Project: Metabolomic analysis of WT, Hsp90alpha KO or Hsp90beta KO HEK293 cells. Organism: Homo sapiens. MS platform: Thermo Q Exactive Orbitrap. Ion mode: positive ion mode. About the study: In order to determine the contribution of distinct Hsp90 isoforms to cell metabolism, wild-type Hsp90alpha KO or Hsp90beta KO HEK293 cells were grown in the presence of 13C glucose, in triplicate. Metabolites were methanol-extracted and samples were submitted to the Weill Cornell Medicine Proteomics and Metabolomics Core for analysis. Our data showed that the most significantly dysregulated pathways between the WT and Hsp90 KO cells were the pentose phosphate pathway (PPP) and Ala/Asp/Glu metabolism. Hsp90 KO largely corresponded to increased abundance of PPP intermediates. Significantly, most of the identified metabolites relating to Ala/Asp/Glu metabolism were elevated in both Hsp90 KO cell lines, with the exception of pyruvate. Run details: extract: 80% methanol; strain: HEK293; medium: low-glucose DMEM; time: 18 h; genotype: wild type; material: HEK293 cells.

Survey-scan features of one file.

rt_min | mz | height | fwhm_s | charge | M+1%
6.79 | 215.103 | 4.0e4 | 7 | - | -
6.79 | 134.060 | 2.8e4 | 8 | - | -
6.81 | 134.027 | 2.0e5 | 11 | - | -
6.81 | 185.058 | 8.1e4 | 13 | - | -
6.81 | 182.048 | 6.1e4 | 11 | - | -
6.81 | 367.168 | 3.3e4 | 13 | - | -
6.83 | 235.165 | 3.5e5 | 10 | - | -
6.83 | 156.042 | 2.3e5 | 11 | - | -
6.83 | 303.191 | 6.7e4 | 10 | - | -
6.83 | 199.039 | 5.7e4 | 16 | - | -
6.83 | 610.183 | 3.5e4 | 27 | - | -
6.83 | 451.142 | 3.1e4 | 6 | - | -
6.85 | 257.147 | 3.4e5 | 9 | - | -
6.85 | 423.143 | 7.3e4 | 11 | - | -
6.85 | 192.065 | 4.6e4 | 15 | - | -
6.85 | 236.874 | 3.5e4 | 7 | - | -
6.85 | 213.160 | 3.2e4 | 15 | - | -
6.85 | 102.124 | 3.1e4 | 10 | - | -
6.87 | 209.092 | 2.7e5 | 16 | 1 | 13
6.87 | 349.059 | 9.1e4 | 23 | - | -
6.87 | 257.074 | 7.5e4 | 16 | - | -
6.87 | 445.125 | 6.5e4 | 11 | - | -
6.87 | 373.321 | 4.6e4 | 7 | - | -
6.87 | 334.054 | 3.5e4 | 7 | - | -
6.87 | 169.079 | 3.0e4 | 13 | - | -
6.87 | 475.169 | 2.9e4 | 19 | - | -
6.87 | 155.118 | 2.9e4 | 15 | - | -
6.89 | 192.102 | 7.2e4 | 15 | - | -
6.89 | 128.954 | 7.0e4 | 11 | - | -
6.89 | 118.093 | 5.1e4 | 11 | - | -
6.89 | 332.096 | 4.9e4 | 13 | - | -
6.89 | 174.112 | 4.6e4 | 10 | - | -
6.89 | 118.095 | 3.8e4 | 7 | - | -
6.89 | 142.086 | 3.7e4 | 72 | - | -
6.89 | 340.118 | 3.2e4 | 12 | - | -
6.91 | 291.070 | 3.4e5 | 22 | - | -
6.91 | 505.174 | 1.9e5 | 13 | 1 | 22
6.91 | 359.178 | 1.0e5 | 10 | - | -
6.91 | 283.114 | 5.7e4 | 8 | - | -
6.91 | 280.055 | 5.2e4 | 7 | - | -
6.91 | 294.080 | 3.9e4 | 18 | - | -
6.91 | 185.100 | 3.4e4 | 11 | - | -
6.91 | 329.159 | 3.0e4 | 17 | - | -
6.91 | 319.151 | 3.0e4 | 29 | - | -
6.91 | 149.023 | 2.9e4 | 9 | - | -
6.91 | 138.103 | 2.9e4 | 12 | - | -
6.91 | 250.050 | 2.5e4 | 10 | - | -
6.93 | 499.156 | 1.9e5 | 13 | 1 | 26
6.93 | 340.068 | 6.8e4 | 12 | - | -
6.93 | 483.179 | 6.7e4 | 11 | - | -
6.93 | 362.058 | 5.3e4 | 11 | - | -
6.93 | 652.234 | 4.6e4 | 11 | - | -
6.93 | 218.102 | 4.6e4 | 11 | - | -
6.93 | 153.066 | 4.5e4 | 68 | - | -
6.93 | 221.092 | 4.4e4 | 11 | - | -
6.93 | 300.058 | 4.1e4 | 16 | - | -
6.93 | 646.216 | 4.1e4 | 5 | - | -
6.93 | 636.256 | 3.6e4 | 12 | - | -
6.93 | 746.267 | 3.3e4 | 7 | - | -
6.93 | 129.066 | 3.2e4 | 15 | - | -
6.93 | 199.181 | 3.0e4 | 16 | - | -
6.95 | 477.175 | 3.7e5 | 12 | 1 | 25
6.95 | 269.088 | 1.4e5 | 18 | - | -
6.95 | 390.163 | 9.3e4 | 17 | - | -
6.95 | 296.086 | 8.9e4 | 19 | 1 | 14
6.95 | 740.249 | 8.3e4 | 6 | - | -
6.95 | 221.115 | 7.2e4 | 12 | - | -
6.95 | 327.077 | 6.4e4 | 16 | - | -
6.95 | 453.187 | 6.1e4 | 13 | - | -
6.95 | 274.105 | 4.1e4 | 17 | - | -
6.95 | 718.264 | 3.9e4 | 6 | - | -
6.95 | 151.086 | 3.5e4 | 10 | - | -
6.95 | 189.123 | 2.7e4 | 12 | - | -
6.97 | 258.074 | 3.1e5 | 13 | 1 | 11
6.97 | 461.196 | 9.6e4 | 11 | 1 | 48
6.97 | 243.097 | 5.1e4 | 16 | - | -
6.97 | 292.073 | 4.5e4 | 17 | - | -
6.97 | 133.063 | 3.6e4 | 19 | - | -
6.99 | 242.112 | 9.5e4 | 16 | - | -
6.99 | 138.049 | 5.2e4 | 16 | - | -
6.99 | 244.118 | 4.9e4 | 17 | - | -
6.99 | 343.042 | 3.6e4 | 8 | - | -
6.99 | 181.163 | 3.6e4 | 24 | - | -
6.99 | 155.054 | 3.5e4 | 5 | - | -
7.01 | 373.181 | 2.9e5 | 18 | 1 | 28
7.01 | 184.097 | 2.8e5 | 16 | - | -
7.01 | 395.164 | 1.2e5 | 22 | 1 | 38
7.01 | 351.212 | 8.1e4 | 10 | - | -
7.01 | 188.128 | 6.9e4 | 15 | - | -
7.01 | 542.222 | 4.1e4 | 12 | - | -
7.03 | 411.141 | 1.9e5 | 22 | 1 | 24
7.03 | 322.040 | 9.6e4 | 22 | - | -
7.03 | 328.139 | 8.4e4 | 12 | - | -
7.03 | 548.240 | 5.0e4 | 10 | - | -
7.03 | 93.053 | 3.3e4 | 5 | - | -
7.05 | 432.238 | 2.7e5 | 11 | - | -
7.05 | 361.164 | 1.9e5 | 13 | 1 | 23
7.05 | 305.124 | 1.8e5 | 15 | 1 | 13
7.05 | 329.142 | 9.6e4 | 13 | - | -
7.05 | 476.202 | 9.2e4 | 16 | - | -
